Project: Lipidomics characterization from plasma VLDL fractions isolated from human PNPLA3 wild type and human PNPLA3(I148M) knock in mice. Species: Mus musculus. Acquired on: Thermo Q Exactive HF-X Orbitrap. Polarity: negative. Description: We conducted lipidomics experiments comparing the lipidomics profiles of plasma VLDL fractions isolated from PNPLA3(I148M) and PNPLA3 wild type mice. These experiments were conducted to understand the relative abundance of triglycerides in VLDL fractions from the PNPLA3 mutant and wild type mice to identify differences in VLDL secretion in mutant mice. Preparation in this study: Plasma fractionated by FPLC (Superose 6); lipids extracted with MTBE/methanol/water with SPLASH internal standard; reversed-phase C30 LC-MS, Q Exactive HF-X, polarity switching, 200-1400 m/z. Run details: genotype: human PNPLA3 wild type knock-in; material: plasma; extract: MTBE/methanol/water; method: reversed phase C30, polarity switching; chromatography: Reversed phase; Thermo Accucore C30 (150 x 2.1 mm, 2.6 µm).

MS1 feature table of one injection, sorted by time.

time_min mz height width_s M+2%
8.41 403.0932 8.3e4 16 -
8.41 634.8810 6.1e4 22 -
8.42 212.9105 1.2e5 19 -
8.42 616.8704 7.7e4 20 -
8.42 236.9297 7.6e4 15 -
8.44 452.9232 1.4e5 25 -
8.44 383.1899 8.7e4 6 -
8.44 294.9538 8.5e4 39 -
8.44 343.1240 8.0e4 32 -
8.44 540.9239 7.8e4 29 -
8.44 600.9194 7.0e4 9 -
8.44 576.8828 6.9e4 11 -
8.44 508.8936 6.9e4 14 -
8.44 285.9094 5.8e4 15 -
8.45 378.9188 2.4e5 20 -
8.45 267.0679 9.1e4 28 -
8.45 621.8681 7.0e4 5 -
8.45 770.9603 5.6e4 11 -
8.45 301.5266 5.2e4 6 -
8.45 372.1272 5.0e4 8 -
8.47 249.9640 1.1e5 25 -
8.47 443.1504 5.5e4 8 -
8.47 506.8715 5.5e4 13 -
8.48 248.9322 1.0e5 8 -
8.48 247.7960 9.5e4 70 -
8.48 690.7848 5.5e4 7 -
8.48 480.9593 5.1e4 5 -
8.51 492.8559 6.0e4 11 -
8.53 224.8174 1.3e5 22 -
8.53 736.5851 5.8e4 10 -
8.53 367.1350 5.3e4 5 -
8.57 339.9045 6.6e4 23 -
8.59 534.9317 7.1e4 18 -
8.59 838.9483 6.8e4 17 -
8.59 294.9538 6.5e4 12 -
8.60 357.0647 5.2e4 6 -
8.62 230.0412 7.1e4 20 -
8.63 588.8354 6.6e4 23 -
8.63 399.9601 5.8e4 9 -
8.63 456.8985 5.3e4 13 -
8.66 249.9637 8.4e4 8 -
8.69 243.0604 8.5e4 24 -
8.69 245.9889 5.7e4 9 -
8.71 472.9355 7.7e4 12 -
8.71 299.0978 6.4e4 19 -
8.71 602.8533 6.3e4 18 -
8.74 237.0757 7.6e4 12 -
8.74 548.9478 5.4e4 6 -
8.75 227.0280 6.1e4 18 -
8.77 466.9447 7.3e4 45 -
8.81 249.9640 9.0e4 9 -
8.81 838.9474 6.8e4 8 -
8.81 735.5820 5.5e4 5 -
8.82 314.9096 7.2e4 23 -
8.82 369.1033 6.5e4 5 -
8.82 514.9218 6.0e4 10 -
8.84 573.8909 6.7e4 8 -
8.84 600.9200 5.3e4 12 -
8.87 372.1139 8.0e4 29 -
8.87 301.5268 5.7e4 19 -
8.88 500.9064 7.3e4 32 -
8.88 393.9433 5.3e4 6 -
8.90 556.8715 7.0e4 9 -
8.91 440.8893 9.1e4 8 -
8.91 249.9639 9.1e4 8 -
8.91 415.9249 7.5e4 13 -
8.91 472.9353 7.3e4 9 -
8.91 814.6029 7.0e4 12 -
8.91 492.8561 6.2e4 15 -
8.91 212.9878 5.8e4 9 -
8.94 244.1139 9.5e4 118 -
8.94 294.9539 8.9e4 13 -
8.94 346.9975 8.8e4 33 -
8.94 292.0901 6.3e4 5 -
8.94 334.0266 5.3e4 14 -
8.96 314.9095 8.3e4 19 -
8.96 236.9299 8.3e4 12 -
8.99 237.0756 6.5e4 5 -
9.00 610.8424 7.8e4 36 -
9.00 288.9366 5.9e4 8 -
9.02 384.9484 6.2e4 52 -
9.02 399.9605 6.2e4 11 -
9.03 248.9371 1.6e5 21 -
9.03 243.0605 8.3e4 21 -
9.03 249.9636 6.8e4 5 -
9.03 688.9576 5.4e4 6 -
9.05 219.0985 8.4e4 54 -
9.09 249.1175 1.2e5 41 -
9.09 466.9448 6.0e4 12 -
9.11 652.8286 7.5e4 92 -
9.11 658.8200 5.1e4 13 -
9.12 262.9896 1.1e5 48 -
9.12 248.8275 1.1e5 8 -
9.12 359.1081 9.1e4 146 -
9.12 642.8073 6.9e4 6 -
9.13 838.9485 6.9e4 7 -
9.15 212.9648 7.9e4 28 -
9.15 230.0414 7.0e4 28 -
9.16 249.1204 9.4e4 6 -
9.16 415.9251 6.1e4 22 -
